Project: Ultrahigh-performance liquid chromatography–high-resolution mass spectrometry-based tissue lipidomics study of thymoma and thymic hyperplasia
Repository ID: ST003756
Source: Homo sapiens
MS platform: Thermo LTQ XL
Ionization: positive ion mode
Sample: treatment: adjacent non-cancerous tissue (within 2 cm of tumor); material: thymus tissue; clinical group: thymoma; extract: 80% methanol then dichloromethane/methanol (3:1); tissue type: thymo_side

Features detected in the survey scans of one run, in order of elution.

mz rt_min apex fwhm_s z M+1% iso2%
415.203 0.59 2.5e4 9 - - -
338.330 0.59 2.2e4 9 1 31 -
818.410 0.59 2.2e4 4 1 50 -
1143.788 0.59 2.2e4 5 1 101 41
432.286 0.59 2.1e4 7 - - -
318.283 0.59 1.8e4 8 - - -
415.226 0.59 1.8e4 5 - - -
460.235 0.59 1.6e4 11 - - -
199.979 0.59 1.5e4 11 - - -
828.433 0.59 1.4e4 4 - - -
175.119 0.59 1.0e4 17 - - -
384.309 0.59 9.6e3 5 - - -
851.395 0.60 2.2e4 8 1 64 -
437.200 0.60 2.2e4 10 - - -
274.248 0.60 2.1e4 9 - - -
463.363 0.60 1.5e4 7 - - -
1024.773 0.60 1.3e4 5 - - -
338.335 0.60 1.0e4 11 - - -
169.123 0.60 8.2e3 5 - - -
302.175 0.60 7.7e3 8 - - -
459.248 0.60 6.7e3 5 - - -
693.550 0.62 3.5e4 5 1 43 -
393.312 0.62 3.0e4 8 - - -
732.514 0.62 2.8e4 5 - - -
108.061 0.62 2.3e4 9 - - -
393.323 0.62 2.2e4 6 - - -
334.295 0.62 1.9e4 11 - - -
797.584 0.62 1.6e4 8 - - -
660.446 0.62 1.6e4 5 - - -
148.060 0.62 1.5e4 12 - - -
474.291 0.62 1.1e4 10 - - -
115.069 0.62 1.0e4 10 - - -
135.078 0.62 1.0e4 8 - - -
199.977 0.62 9.6e3 13 - - -
450.377 0.62 8.8e3 7 - - -
393.342 0.62 8.6e3 5 - - -
190.903 0.62 6.9e3 5 - - -
294.577 0.62 6.0e3 9 - - -
453.129 0.62 5.8e3 5 - - -
732.501 0.63 3.9e4 5 1 41 -
847.460 0.63 3.3e4 9 - - -
199.982 0.63 2.8e4 12 - - -
605.497 0.63 2.5e4 6 - - -
266.285 0.63 2.3e4 7 - - -
394.280 0.63 2.0e4 4 - - -
393.259 0.63 1.9e4 8 - - -
461.283 0.63 1.6e4 7 - - -
273.494 0.63 1.6e4 10 - - -
502.278 0.63 1.6e4 10 - - -
799.917 0.63 1.5e4 9 - - -
135.080 0.63 1.5e4 9 - - -
409.280 0.63 1.4e4 8 - - -
177.127 0.63 1.3e4 7 - - -
416.206 0.63 1.2e4 6 - - -
393.327 0.63 1.2e4 6 - - -
338.325 0.63 1.2e4 4 - - -
416.224 0.63 9.3e3 5 - - -
116.052 0.63 5.6e3 9 - - -
281.138 0.63 5.5e3 4 - - -
432.262 0.65 4.0e4 4 - - -
432.195 0.65 2.3e4 9 - - -
432.296 0.65 2.1e4 7 - - -
446.252 0.65 1.9e4 12 1 31 -
433.258 0.65 1.9e4 7 - - -
432.178 0.65 1.9e4 6 - - -
119.083 0.65 1.5e4 5 - - -
393.315 0.65 1.5e4 7 - - -
162.113 0.65 1.3e4 5 - - -
415.193 0.65 1.3e4 7 - - -
393.234 0.65 1.2e4 9 - - -
476.263 0.65 1.1e4 8 - - -
421.335 0.65 9.8e3 5 - - -
1025.782 0.65 9.6e3 6 - - -
302.164 0.65 8.9e3 12 - - -
808.017 0.65 8.7e3 6 - - -
415.235 0.65 8.4e3 8 - - -
460.255 0.66 3.3e4 11 - - -
741.476 0.66 2.1e4 7 2 69 -
719.463 0.66 1.7e4 10 2 106 -
488.262 0.66 1.4e4 9 - - -
312.159 0.66 1.3e4 7 - - -
302.170 0.66 9.7e3 6 - - -
181.122 0.66 9.5e3 7 - - -
170.096 0.66 7.6e3 6 - - -
184.073 0.66 7.1e3 15 - - -
198.027 0.66 5.5e3 5 - - -
460.283 0.68 3.8e4 9 - - -
785.501 0.68 2.7e4 6 - - -
415.199 0.68 2.2e4 7 - - -
675.437 0.68 2.1e4 8 2 66 -
275.283 0.68 2.0e4 8 - - -
763.489 0.68 1.8e4 8 2 95 -
665.534 0.68 1.5e4 5 1 31 -
186.222 0.68 1.5e4 6 - - -
415.222 0.68 1.4e4 10 - - -
830.031 0.68 1.3e4 6 - - -
199.984 0.68 1.3e4 11 - - -
506.142 0.68 1.2e4 5 - - -
741.486 0.68 1.2e4 6 - - -
786.004 0.68 1.1e4 9 - - -
